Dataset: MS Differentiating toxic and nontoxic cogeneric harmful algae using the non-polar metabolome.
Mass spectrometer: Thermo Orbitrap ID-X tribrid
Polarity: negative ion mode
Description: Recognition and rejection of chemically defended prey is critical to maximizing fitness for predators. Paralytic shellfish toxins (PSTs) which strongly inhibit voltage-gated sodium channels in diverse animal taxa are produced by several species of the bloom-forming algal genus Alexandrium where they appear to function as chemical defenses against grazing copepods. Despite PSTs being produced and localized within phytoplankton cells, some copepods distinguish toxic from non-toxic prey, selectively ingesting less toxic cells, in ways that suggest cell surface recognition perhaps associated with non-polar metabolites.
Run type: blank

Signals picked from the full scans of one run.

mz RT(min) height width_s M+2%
418.996 8.14 6.2e4 37 -
331.002 8.14 5.7e4 11 -
679.057 8.14 5.5e4 23 -
509.025 8.14 5.2e4 66 -
383.014 8.14 5.1e4 4 -
242.944 8.14 5.1e4 6 -
582.880 8.14 5.0e4 32 -
575.052 8.14 5.0e4 13 -
623.033 8.14 4.7e4 33 -
364.877 8.14 4.6e4 6 -
793.030 8.14 4.4e4 70 -
605.042 8.14 4.3e4 18 -
659.051 8.14 4.3e4 24 -
365.024 8.14 4.3e4 48 -
402.885 8.14 4.0e4 5 -
473.005 8.15 1.0e5 36 -
413.092 8.15 7.9e4 7 -
356.998 8.15 6.3e4 5 -
727.039 8.15 5.1e4 63 -
480.993 8.15 4.7e4 23 -
543.047 8.15 4.4e4 26 -
240.929 8.15 4.3e4 7 -
789.056 8.15 4.3e4 17 -
378.918 8.16 9.3e4 6 -
257.052 8.16 8.3e4 3 -
326.988 8.16 8.0e4 20 -
481.030 8.16 6.5e4 36 -
405.071 8.16 6.3e4 6 -
298.996 8.16 6.2e4 15 -
599.013 8.16 6.1e4 48 -
483.045 8.16 5.1e4 17 -
401.042 8.16 4.9e4 16 -
479.091 8.16 4.7e4 5 -
825.037 8.16 4.6e4 3 -
433.048 8.16 4.5e4 21 -
189.008 8.16 4.4e4 8 -
463.039 8.16 4.2e4 3 -
839.052 8.16 4.2e4 8 -
300.098 8.16 4.0e4 3 -
337.029 8.17 9.9e4 9 -
218.989 8.17 9.1e4 12 -
308.916 8.17 7.0e4 8 -
335.013 8.17 6.9e4 32 -
310.931 8.17 5.6e4 4 -
294.982 8.17 4.7e4 28 -
527.052 8.17 4.4e4 11 -
550.997 8.17 4.3e4 32 -
637.049 8.17 4.0e4 4 -
376.985 8.18 8.9e4 12 -
376.903 8.18 7.3e4 7 -
176.998 8.18 6.5e4 43 -
280.967 8.18 5.0e4 6 -
396.891 8.18 4.9e4 8 -
631.020 8.18 4.8e4 48 -
541.031 8.18 4.6e4 41 -
344.979 8.19 7.2e4 9 -
468.897 8.19 4.8e4 6 -
212.997 8.19 4.6e4 14 -
296.890 8.19 4.4e4 7 -
777.036 8.19 4.4e4 23 -
319.038 8.19 4.0e4 6 -
444.891 8.20 8.8e4 12 -
394.976 8.20 6.1e4 8 -
673.030 8.20 5.0e4 60 -
711.064 8.20 4.3e4 52 -
691.057 8.20 4.3e4 7 -
296.997 8.20 4.2e4 48 -
354.983 8.20 4.2e4 11 -
512.879 8.21 8.1e4 18 -
322.993 8.21 5.3e4 28 -
729.018 8.21 5.2e4 131 -
420.992 8.21 4.3e4 35 -
401.005 8.22 8.2e4 15 -
638.824 8.22 6.8e4 6 -
256.986 8.22 5.5e4 221 -
245.003 8.22 4.7e4 64 -
317.003 8.22 4.7e4 86 -
265.011 8.22 4.5e4 17 -
879.046 8.22 4.3e4 12 -
675.026 8.22 4.2e4 9 -
469.914 8.22 4.2e4 8 -
630.885 8.22 4.1e4 6 -
194.989 8.23 7.7e4 54 -
645.035 8.23 7.2e4 42 -
1665.958 8.23 7.1e4 153 -
461.023 8.23 4.5e4 18 -
367.000 8.23 4.1e4 36 -
281.002 8.23 4.1e4 3 -
295.001 8.24 5.8e4 20 -
383.014 8.24 5.2e4 6 -
567.026 8.24 4.3e4 13 -
766.860 8.24 4.3e4 4 -
665.005 8.24 4.2e4 15 -
643.059 8.24 4.2e4 7 -
339.007 8.24 7.1e4 9 -
319.002 8.24 5.9e4 13 -
464.998 8.24 5.8e4 58 -
649.030 8.24 4.0e4 7 -
173.435 8.25 6.7e4 14 -
202.994 8.25 4.7e4 17 -
511.041 8.25 4.6e4 45 -
657.075 8.25 4.5e4 8 -
502.995 8.25 4.1e4 32 -
739.022 8.25 4.1e4 7 -
324.991 8.25 4.1e4 36 -
351.008 8.26 6.0e4 2 -
395.015 8.26 4.6e4 24 -
212.911 8.26 4.5e4 46 -
480.993 8.26 4.4e4 19 -
745.030 8.26 4.2e4 47 -
298.996 8.27 5.0e4 8 -
389.005 8.27 4.7e4 38 -
579.007 8.27 4.5e4 8 -
380.999 8.28 5.4e4 36 -
671.034 8.28 5.0e4 11 -
411.026 8.28 4.2e4 9 -
563.015 8.28 4.0e4 6 -
347.013 8.29 5.6e4 64 -
591.027 8.29 4.9e4 51 -
359.013 8.29 4.1e4 3 -
218.989 8.30 8.5e4 9 -
655.039 8.30 4.2e4 40 -
829.049 8.31 4.9e4 42 -
351.008 8.32 6.5e4 7 -
362.988 8.32 4.6e4 25 -
707.052 8.32 4.4e4 19 -
815.033 8.32 4.1e4 26 -
435.027 8.34 4.3e4 7 -
648.853 8.35 7.0e4 89 -
307.002 8.35 5.0e4 25 -
463.023 8.35 4.4e4 17 -
805.030 8.35 4.3e4 14 -
783.027 8.35 4.2e4 9 -
595.021 8.35 4.1e4 22 -
381.016 8.35 4.0e4 32 -
837.037 8.35 4.0e4 16 -
704.815 8.36 7.1e4 73 -
331.002 8.36 5.1e4 29 -
421.011 8.36 4.9e4 60 -
377.004 8.36 4.9e4 7 -
401.005 8.37 5.3e4 4 -
162.982 8.37 5.2e4 40 -
383.014 8.37 4.4e4 10 -
339.008 8.39 6.3e4 9 -
298.996 8.39 5.0e4 8 -
793.067 8.39 4.7e4 7 -
324.992 8.39 4.6e4 8 -
603.008 8.39 4.4e4 38 -
223.020 8.39 4.1e4 12 -
857.043 8.40 4.5e4 11 -
356.998 8.41 5.7e4 5 -
232.985 8.41 4.6e4 37 -
1566.967 8.41 4.3e4 37 -
853.031 8.41 4.1e4 7 -
267.007 8.42 5.3e4 21 -
683.032 8.43 7.0e4 17 -
173.436 8.43 6.8e4 14 -
577.031 8.43 4.6e4 31 -
401.004 8.44 4.8e4 4 -
485.025 8.44 4.7e4 19 -
597.054 8.45 6.2e4 11 -
383.014 8.45 4.9e4 13 -
1165.989 8.46 4.5e4 19 -
406.996 8.47 4.0e4 43 -
547.059 8.48 4.8e4 10 -
839.053 8.48 4.7e4 11 -
774.800 8.48 4.6e4 60 -
583.021 8.48 4.5e4 12 -
321.016 8.48 4.4e4 14 -
468.897 8.48 4.2e4 6 -
763.020 8.49 4.2e4 14 -
432.992 8.50 5.7e4 87 -
401.005 8.50 5.1e4 4 -
297.017 8.50 4.1e4 16 -
755.033 8.50 4.0e4 9 -
695.032 8.51 4.8e4 17 -
493.030 8.51 4.1e4 13 -
368.999 8.52 7.5e4 19 -
339.007 8.52 5.0e4 6 -
625.029 8.52 4.8e4 5 -
356.998 8.53 7.1e4 6 -
374.989 8.54 6.3e4 15 -
559.020 8.54 4.8e4 100 -
267.007 8.54 4.3e4 26 -
1765.951 8.54 4.3e4 47 -
173.436 8.55 6.3e4 12 -
351.008 8.56 6.5e4 6 -
545.006 8.56 5.0e4 54 -
182.988 8.56 4.3e4 23 -
329.003 8.58 4.5e4 17 -
287.013 8.58 4.3e4 36 -
401.005 8.59 5.8e4 21 -
336.992 8.59 4.8e4 6 -
296.997 8.59 4.2e4 9 -
399.006 8.59 4.2e4 56 -
411.026 8.59 4.0e4 6 -
537.902 8.59 4.0e4 19 -
735.046 8.59 4.0e4 6 -
194.989 8.60 8.0e4 51 -
159.975 8.60 5.3e4 32 -
